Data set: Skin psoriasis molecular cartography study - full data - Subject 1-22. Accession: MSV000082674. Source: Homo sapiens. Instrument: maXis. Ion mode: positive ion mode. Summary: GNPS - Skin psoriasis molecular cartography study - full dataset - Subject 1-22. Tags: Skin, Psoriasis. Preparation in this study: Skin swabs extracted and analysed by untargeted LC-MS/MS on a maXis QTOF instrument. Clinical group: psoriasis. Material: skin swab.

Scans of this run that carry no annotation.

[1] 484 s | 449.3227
163.077 25
219.138 33
223.127 40
230.197 16
269.277 27
299.293 32
338.741 12
405.309 18
408.865 19
430.375 19
433.376 17
447.253 35
447.323 100

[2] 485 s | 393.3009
127.080 22
187.236 7
195.012 16
198.866 13
236.178 9
278.140 15
353.278 29
361.994 4
374.389 6
374.434 7
375.339 15
376.460 5
393.296 100

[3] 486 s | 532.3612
89.058 34
97.103 16
101.095 16
115.110 43
117.091 50
133.087 30
135.102 11
173.151 63
175.129 40
176.139 22
177.113 26
188.102 11
210.120 11
227.125 21
233.178 19
245.142 16
251.182 11
265.107 9
276.159 12
291.216 15
309.188 18
341.349 13
395.229 17
481.258 11
521.371 21
521.872 19
530.387 11
532.357 100

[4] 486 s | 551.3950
89.059 38
99.047 16
102.098 22
115.112 34
117.088 38
118.091 17
157.081 18
173.152 61
177.112 20
185.131 31
193.082 20
214.156 19
225.111 25
231.193 38
234.184 26
255.148 16
267.116 18
269.172 16
377.223 41
388.288 22
401.242 18
405.318 17
421.243 32
510.312 19
525.300 17
549.363 20
549.462 23
551.388 100

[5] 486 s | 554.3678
89.058 12
115.108 19
118.085 12
133.084 52
134.085 16
161.094 14
177.116 36
223.946 16
231.201 12
232.119 22
249.185 14
261.130 12
299.358 14
302.221 12
309.279 15
372.103 17
376.287 15
379.110 13
464.250 18
541.409 12
551.309 12
551.387 78
551.607 19
551.640 21
551.888 13
552.402 68
552.632 17
554.373 100

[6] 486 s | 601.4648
139.110 13
168.042 7
169.083 11
175.134 18
207.204 11
275.190 10
313.266 10
367.272 8
395.334 7
407.303 7
408.371 8
409.374 7
427.378 8
428.368 9
441.351 11
455.344 7
479.401 9
481.253 6
485.340 7
532.309 8
563.435 7
580.453 7
581.984 8
583.450 7
598.572 6
599.421 8
599.558 9
601.460 100

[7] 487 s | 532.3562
89.058 7
109.101 10
115.077 7
115.111 40
117.091 100
118.096 7
133.085 22
173.155 62
174.152 13
175.103 9
175.130 32
177.113 12
188.097 7
227.122 12
233.175 49
245.131 10
251.186 12
265.161 8
291.216 30
339.336 9
341.309 7
419.205 7
481.267 9
499.360 7
525.293 18
527.383 8
530.374 15
532.364 33

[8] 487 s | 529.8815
89.060 51
115.111 99
117.090 55
118.096 24
133.089 77
135.104 37
155.175 24
161.114 24
166.087 32
173.114 28
173.151 100
174.085 24
174.154 21
175.133 61
177.112 97
199.089 21
227.127 30
233.181 45
245.132 22
281.192 22
291.218 26
310.229 23
341.309 36
375.192 26
399.340 28
501.344 23
508.274 22
524.614 24

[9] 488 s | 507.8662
89.059 97
123.047 68
133.079 63
134.093 74
149.096 48
161.135 64
171.093 56
177.112 100
178.117 60
188.106 67
195.129 66
209.118 78
221.133 60
235.133 80
239.141 59
253.289 47
283.288 75
311.342 51
348.169 59
354.219 55
366.143 68
373.223 73
377.215 53
378.216 56
421.249 59
443.305 53
449.315 49
499.358 52

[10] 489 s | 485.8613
89.063 100
97.096 74
125.133 49
133.082 37
155.085 49
177.108 38
178.116 41
199.155 44
205.090 42
210.112 95
211.101 39
211.120 32
221.148 56
232.129 44
254.139 46
255.126 31
256.265 37
263.110 42
283.179 30
293.131 36
341.339 42
343.170 32
398.333 34
449.361 46
465.384 53
482.252 29
483.265 29
485.859 37

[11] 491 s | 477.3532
165.124 12
193.087 11
209.164 11
223.129 4
299.066 9
308.108 6
322.313 6
365.189 10
366.116 14
419.233 11
437.337 18
451.258 14
475.149 15
475.308 15
475.417 12
477.358 100

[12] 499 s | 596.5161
101.099 12
117.087 6
145.087 10
153.088 9
175.135 11
187.100 8
192.117 6
219.114 8
240.888 7
247.165 6
255.148 8
288.272 7
295.163 8
298.271 13
310.320 7
326.169 7
341.338 8
379.199 6
393.216 7
411.386 9
424.725 11
428.207 7
430.859 7
451.343 9
579.491 23
580.497 9
581.436 7
596.509 100

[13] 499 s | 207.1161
125.072 5
165.078 13
165.112 100
166.095 27

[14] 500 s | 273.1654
155.053 10
230.145 11
231.091 8
231.128 8
255.933 5
273.168 100

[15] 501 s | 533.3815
99.057 4
133.082 9
140.065 9
167.110 3
179.103 6
209.148 8
211.043 10
231.161 10
267.278 9
270.068 6
280.262 5
299.282 9
361.272 2
365.232 5
386.314 8
415.208 8
473.388 5
529.363 7
531.364 13
531.406 4
533.383 100

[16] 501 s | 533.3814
179.129 7
219.070 4
231.211 8
248.176 10
257.148 7
259.108 7
262.251 6
283.175 7
309.097 6
324.951 6
325.127 9
341.207 7
366.058 4
369.266 14
406.781 3
418.247 5
419.220 8
419.252 11
475.361 6
495.404 5
513.463 6
531.285 10
533.389 100

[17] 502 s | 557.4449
115.077 7
115.112 6
119.086 7
147.103 8
159.138 11
181.125 8
193.119 7
207.106 6
209.122 11
227.036 8
233.139 10
239.087 6
259.176 4
270.277 9
276.032 6
291.228 8
317.174 7
356.069 5
364.303 4
396.369 7
401.097 7
411.372 8
421.313 7
473.393 5
478.394 5
487.937 8
520.136 7
557.439 100

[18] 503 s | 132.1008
86.096 11
121.970 14
132.101 100

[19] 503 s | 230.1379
95.081 10
171.057 13
190.093 9
230.140 100

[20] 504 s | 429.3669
159.122 5
171.099 5
175.117 8
177.120 6
201.122 5
217.083 9
219.102 11
225.146 7
229.159 6
233.029 8
239.995 12
240.950 7
242.160 10
253.191 6
261.849 9
269.195 7
275.272 16
291.935 7
311.106 5
324.323 5
325.333 4
384.332 4
411.365 19
414.137 9
427.319 6
427.372 12
429.371 100

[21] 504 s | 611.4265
77.063 8
81.032 6
101.070 8
115.079 11
115.114 31
117.091 18
118.094 7
167.105 13
173.152 52
175.137 6
214.159 7
226.059 6
231.195 10
232.197 8
233.172 17
243.176 20
272.195 10
301.220 10
311.222 7
371.234 11
387.268 16
411.357 11
485.345 12
563.394 6
608.937 15
609.343 7
609.443 15
611.422 100

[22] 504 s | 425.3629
177.132 42
192.191 60
225.062 52
226.221 33
236.092 32
248.099 42
270.967 31
281.221 25
307.154 48
309.133 43
324.321 46
325.328 100
341.323 30
372.218 41
423.192 35

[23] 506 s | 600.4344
81.029 11
101.098 19
115.111 75
117.091 43
118.095 12
173.154 100
174.155 19
175.133 34
185.136 18
189.149 10
231.193 27
233.177 18
243.168 16
249.213 13
255.152 8
289.234 14
309.230 8
313.205 11
347.289 10
369.264 8
371.245 11
387.220 8
387.266 14
407.297 9
427.311 12
429.283 15
487.315 9
487.352 9

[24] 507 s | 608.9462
101.097 11
115.077 15
115.112 83
117.091 25
173.121 17
173.153 100
174.157 30
175.131 20
185.143 12
231.197 39
233.177 28
243.176 18
255.159 10
289.238 12
291.215 13
301.718 18
307.242 12
327.757 10
371.235 12
389.264 13
425.312 10
427.295 13
485.348 17
505.330 11
506.344 10
543.413 13
600.427 11
608.944 36

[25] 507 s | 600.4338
81.032 22
101.097 23
115.112 41
117.091 28
159.134 8
173.152 100
175.134 8
176.137 11
185.132 12
214.159 9
231.194 26
232.201 7
233.175 21
234.185 9
243.172 6
251.184 7
255.165 7
289.240 6
291.211 8
301.216 7
347.279 15
369.262 17
371.236 11
405.319 11
411.354 8
427.296 7
429.281 10
445.315 8

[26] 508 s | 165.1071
124.090 100
125.072 63

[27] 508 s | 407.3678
133.101 19
135.111 24
163.145 33
167.102 21
168.035 27
188.157 16
199.096 22
201.169 19
203.190 31
204.183 11
213.162 20
215.172 19
237.891 19
243.212 38
245.229 15
269.190 15
277.134 22
283.243 42
300.179 8
325.288 9
350.165 15
364.982 18
374.266 11
407.371 100

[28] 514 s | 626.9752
101.096 18
115.078 8
115.111 57
116.114 7
117.091 34
173.153 100
175.132 25
185.138 13
191.160 8
214.158 15
231.195 38
233.174 24
243.174 7
249.203 10
250.210 6
289.236 16
291.219 15
307.251 8
349.254 6
365.294 7
369.262 6
371.244 11
387.272 10
445.315 6
543.394 8
596.468 6
601.430 8
624.033 7

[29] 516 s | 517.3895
122.963 6
145.047 17
190.904 10
217.126 19
233.117 100
250.153 19
251.128 12
254.050 17
283.113 11
295.110 13
302.068 12
318.214 26
324.131 18
334.003 16
358.154 22
370.784 11
381.292 21
383.897 16
412.752 15
437.359 14
451.160 6
499.338 17
514.161 9
515.320 20
515.362 9

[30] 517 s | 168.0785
87.107 4
109.076 16
124.081 32
125.081 21
150.063 26
151.012 27
151.097 21
152.012 23
168.078 100
